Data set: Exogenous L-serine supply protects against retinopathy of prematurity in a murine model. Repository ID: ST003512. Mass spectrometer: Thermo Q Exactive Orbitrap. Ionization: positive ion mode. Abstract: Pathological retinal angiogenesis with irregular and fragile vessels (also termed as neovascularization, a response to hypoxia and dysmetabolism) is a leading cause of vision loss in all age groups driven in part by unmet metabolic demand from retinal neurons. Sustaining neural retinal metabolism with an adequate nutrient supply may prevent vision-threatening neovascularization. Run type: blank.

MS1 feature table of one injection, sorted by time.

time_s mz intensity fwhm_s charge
652 174.1597 2.4e4 207 -
652 151.0291 1.3e4 22 -
652 274.1865 9.8e3 131 -
652 378.1860 9.0e3 91 -
652 325.0422 8.8e3 8 -
652 274.8930 7.1e3 131 -
652 436.1956 5.8e3 52 -
653 166.0528 7.9e3 19 -
653 338.8690 6.3e3 50 -
653 288.2750 5.9e3 15 -
653 429.1472 5.9e3 23 -
653 171.0994 5.7e3 43 -
653 142.0861 5.6e3 30 -
655 303.1178 9.0e3 300 -
655 162.9973 6.9e3 7 -
655 78.3578 6.7e3 123 -
656 205.0677 4.6e4 14 -
658 170.0920 3.3e4 65 -
658 147.0219 1.5e4 19 -
658 164.9951 9.0e3 206 -
658 122.0576 7.5e3 11 -
658 399.3460 6.8e3 29 -
658 332.5610 6.6e3 12 -
659 144.9273 3.1e4 193 -
659 157.1332 2.8e4 19 -
659 233.0625 7.5e3 83 -
659 174.1121 7.5e3 69 -
659 282.0510 7.5e3 97 -
659 150.0263 6.3e3 58 -
659 103.0868 6.1e3 16 -
660 139.0264 7.4e3 16 -
660 664.1154 7.3e3 12 -
662 106.0528 6.2e3 19 -
662 258.9749 6.0e3 10 -
662 352.9081 5.5e3 30 -
663 218.9358 1.9e4 188 -
663 285.0069 9.6e3 141 -
663 345.0968 5.6e3 16 -
664 230.0492 2.1e4 199 -
664 185.1168 8.5e3 299 -
